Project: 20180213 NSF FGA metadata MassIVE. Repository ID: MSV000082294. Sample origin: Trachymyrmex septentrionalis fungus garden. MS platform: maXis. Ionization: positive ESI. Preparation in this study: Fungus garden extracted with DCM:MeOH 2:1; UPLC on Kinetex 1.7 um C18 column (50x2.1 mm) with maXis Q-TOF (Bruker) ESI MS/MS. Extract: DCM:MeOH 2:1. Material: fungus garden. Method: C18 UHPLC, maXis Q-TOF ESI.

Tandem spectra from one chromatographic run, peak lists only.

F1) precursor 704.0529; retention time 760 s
Major (over 50%): m/z 644.017
Moderate (10 to 50%): m/z 622.018 / 602.032 / 602.073 / 540.009 / 676.211 / 156.033 / 679.002 / 602.366 / 686.004 / 289.932 / 236.813 / 475.009 / 422.836 / 542.596 / 644.748 / 246.874 / 503.149 / 575.028 / 626.748 / 487.175 / 601.990

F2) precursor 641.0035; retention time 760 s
Major (over 50%): m/z 602.029
Moderate (10 to 50%): m/z 603.035 / 412.162 / 558.008 / 450.736 / 238.863 / 299.990 / 601.906 / 546.755 / 599.281 / 532.256 / 510.996 / 415.740 / 416.811 / 466.774 / 519.984 / 602.976 / 544.140 / 521.640 / 221.058 / 531.874 / 329.970

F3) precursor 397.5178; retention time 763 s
Major (over 50%): m/z 115.960
Moderate (10 to 50%): m/z 133.969 / 113.964 / 296.973 / 373.952 / 277.970 / 308.974 / 307.977 / 298.975 / 295.981 / 393.972 / 277.951 / 173.050 / 326.984 / 116.960
Minor (up to 10%): m/z 316.986 / 271.940 / 352.944 / 339.992 / 220.861 / 255.969 / 114.962

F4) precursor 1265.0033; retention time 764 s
Major (over 50%): m/z 644.016
Moderate (10 to 50%): m/z 622.028 / 645.021 / 623.020 / 618.272 / 541.879 / 440.885
Minor (up to 10%): m/z 266.967 / 711.947 / 705.994 / 999.463 / 665.964 / 867.872 / 536.085 / 464.720 / 851.918 / 706.990 / 1081.920 / 644.097 / 677.945 / 478.651 / 362.884

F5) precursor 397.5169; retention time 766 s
Major (over 50%): m/z 115.958 / 133.967 / 286.976
Moderate (10 to 50%): m/z 331.963 / 318.985 / 157.974 / 376.964 / 255.958 / 206.964 / 254.942 / 256.947 / 391.960 / 338.981 / 297.002 / 262.804 / 270.933 / 113.970 / 312.183 / 333.941 / 347.986 / 353.939 / 169.028

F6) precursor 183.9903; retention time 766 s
Major (over 50%): m/z 97.970
Moderate (10 to 50%): m/z 100.932 / 141.955 / 136.950 / 98.969 / 116.972 / 118.938 / 113.964 / 96.979 / 126.969 / 176.981 / 137.963 / 155.969 / 159.968 / 140.947 / 99.978 / 109.943 / 134.957
Minor (up to 10%): m/z 128.941 / 120.924 / 128.921 / 164.115

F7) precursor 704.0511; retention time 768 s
Major (over 50%): m/z 644.010
Moderate (10 to 50%): m/z 602.019 / 645.014 / 491.155 / 533.523 / 622.011 / 528.045 / 449.241 / 603.029 / 466.122
Minor (up to 10%): m/z 644.969 / 516.823 / 204.886 / 468.799 / 388.913 / 645.978 / 581.994 / 169.019 / 232.954 / 540.003 / 700.638 / 621.969

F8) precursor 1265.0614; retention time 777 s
Major (over 50%): m/z 644.012
Moderate (10 to 50%): m/z 622.056 / 901.831 / 640.858 / 903.159
Minor (up to 10%): m/z 814.354 / 525.734 / 729.924 / 865.706 / 617.045 / 632.484 / 1200.307 / 1147.489 / 645.020 / 645.200 / 624.041 / 647.013 / 662.670 / 705.981 / 1143.107 / 835.656

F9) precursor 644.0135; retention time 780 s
Major (over 50%): m/z 644.014
Moderate (10 to 50%): m/z 602.055 / 602.008 / 248.980 / 187.953 / 581.971 / 455.979 / 603.083 / 538.037 / 623.995 / 583.021
Minor (up to 10%): m/z 603.994 / 394.938 / 556.797 / 599.871 / 637.875 / 476.006 / 623.098 / 603.045 / 601.026 / 493.303 / 530.794

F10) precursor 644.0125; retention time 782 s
Major (over 50%): m/z 602.018
Moderate (10 to 50%): m/z 270.815 / 310.997 / 239.982 / 437.952 / 562.018 / 603.046 / 540.983 / 582.014 / 609.650 / 601.137 / 519.999 / 595.925 / 640.955 / 246.861 / 531.938 / 539.998 / 637.967 / 606.600
Minor (up to 10%): m/z 478.996 / 602.298 / 554.411

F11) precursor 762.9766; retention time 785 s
Major (over 50%): m/z 677.997 / 677.954 / 721.948 / 739.955
Moderate (10 to 50%): m/z 602.010 / 695.976 / 502.012 / 696.995 / 540.009 / 539.975 / 678.979 / 413.967 / 326.985 / 722.957 / 477.999 / 740.957 / 696.049 / 602.058 / 705.973 / 140.076 / 622.013 / 582.044

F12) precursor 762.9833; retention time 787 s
Major (over 50%): m/z 677.968 / 721.941 / 739.966 / 695.981
Moderate (10 to 50%): m/z 602.026 / 678.965 / 540.029 / 351.941 / 564.021 / 676.002 / 740.928 / 331.958 / 722.991 / 719.974 / 705.982 / 246.964 / 697.987 / 502.025 / 693.995 / 706.047 / 457.969 / 595.152

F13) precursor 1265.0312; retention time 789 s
Major (over 50%): m/z 644.001
Moderate (10 to 50%): m/z 315.195 / 839.034 / 253.208 / 639.783 / 892.337 / 843.591 / 638.318 / 649.030
Minor (up to 10%): m/z 314.861 / 712.219 / 819.505 / 602.025 / 601.631 / 791.918 / 506.086 / 1045.300 / 1022.413 / 608.578 / 1046.987 / 1176.356 / 645.438

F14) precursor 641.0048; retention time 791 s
Major (over 50%): m/z 602.026
Moderate (10 to 50%): m/z 640.998 / 603.031 / 601.911
Minor (up to 10%): m/z 507.851 / 591.078 / 396.864 / 436.025 / 476.003 / 490.775 / 538.037 / 639.005 / 539.892 / 457.893 / 373.387 / 415.801 / 525.917 / 540.068 / 541.645 / 467.127 / 582.041 / 518.009

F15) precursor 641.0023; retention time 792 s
Major (over 50%): m/z 602.029
Moderate (10 to 50%): m/z 539.988 / 641.005 / 582.008 / 601.939 / 539.923 / 538.026 / 423.263 / 501.807 / 519.978 / 603.984 / 461.718 / 594.499 / 602.889 / 517.993 / 518.059 / 216.011 / 344.844 / 540.817
Minor (up to 10%): m/z 455.987 / 525.034 / 453.977

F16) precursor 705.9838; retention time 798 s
Major (over 50%): m/z 705.986 / 644.013
Moderate (10 to 50%): m/z 602.039 / 645.006 / 462.805 / 241.940 / 523.145 / 603.016 / 621.981 / 304.023 / 321.220 / 520.008 / 645.990 / 562.015 / 669.970 / 622.028 / 531.955 / 448.086 / 387.059 / 582.036
Minor (up to 10%): m/z 457.145 / 603.129

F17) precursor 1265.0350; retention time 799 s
Major (over 50%): m/z 644.009
Moderate (10 to 50%): m/z 645.003 / 643.950 / 840.386 / 450.792 / 622.031 / 574.887 / 705.978 / 1096.316 / 1147.177 / 234.131 / 588.760
Minor (up to 10%): m/z 354.223 / 283.182 / 588.637 / 543.560 / 503.937 / 572.229 / 1067.540 / 999.430 / 917.914 / 996.440

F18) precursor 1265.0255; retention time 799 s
Major (over 50%): m/z 644.009
Moderate (10 to 50%): m/z 645.029 / 387.162 / 649.336 / 1067.116 / 1008.811 / 605.972 / 643.933 / 166.063
Minor (up to 10%): m/z 1122.719 / 614.777 / 643.899 / 644.972 / 1079.499 / 541.652 / 1141.255 / 622.006 / 646.050

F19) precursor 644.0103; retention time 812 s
Major (over 50%): m/z 644.007 / 602.018
Moderate (10 to 50%): m/z 455.985 / 542.040 / 553.945
Minor (up to 10%): m/z 332.940 / 640.966 / 641.009 / 542.005 / 541.013 / 593.955 / 612.708 / 603.206 / 640.000 / 453.989 / 619.977 / 469.078 / 330.954 / 639.964 / 622.043 / 638.368 / 582.041

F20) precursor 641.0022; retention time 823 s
Major (over 50%): m/z 602.025
Moderate (10 to 50%): m/z 603.031 / 540.013 / 329.989 / 617.963 / 550.144 / 290.930 / 538.016 / 204.972 / 329.938
Minor (up to 10%): m/z 455.842 / 519.133 / 476.707 / 505.751 / 637.887 / 624.007 / 518.010 / 582.024 / 547.598 / 602.955

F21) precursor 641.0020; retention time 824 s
Major (over 50%): m/z 602.019
Moderate (10 to 50%): m/z 603.021 / 641.009 / 534.879 / 537.984 / 490.004 / 637.985 / 535.698 / 505.402 / 582.012 / 506.755
Minor (up to 10%): m/z 527.020 / 387.882 / 615.094 / 315.935 / 399.902 / 567.827 / 517.998 / 490.509 / 415.966

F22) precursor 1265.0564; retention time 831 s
Major (over 50%): m/z 644.018
Moderate (10 to 50%): m/z 645.004 / 643.940 / 409.762 / 1111.979 / 274.924 / 628.576
Minor (up to 10%): m/z 514.743 / 571.055 / 951.600 / 623.024 / 889.857 / 335.132 / 622.032 / 794.206 / 1202.777 / 842.047 / 1005.851 / 769.936 / 621.926 / 619.612

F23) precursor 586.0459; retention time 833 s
Major (over 50%): m/z 558.016
Moderate (10 to 50%): m/z 586.039 / 393.962 / 413.989 / 268.938 / 334.936 / 475.975 / 141.974 / 455.987 / 397.212 / 421.869 / 414.953 / 310.071 / 289.940 / 494.012 / 475.001 / 223.909 / 329.959
Minor (up to 10%): m/z 476.987 / 266.910 / 232.908 / 476.019

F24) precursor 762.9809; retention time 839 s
Major (over 50%): m/z 677.973
Moderate (10 to 50%): m/z 721.952 / 602.037 / 622.034 / 695.965 / 678.970 / 540.011 / 548.328 / 697.892 / 501.998 / 216.056 / 696.976 / 739.992 / 582.000 / 467.889
Minor (up to 10%): m/z 549.589 / 644.018 / 290.990 / 706.046 / 723.027 / 723.980 / 741.983
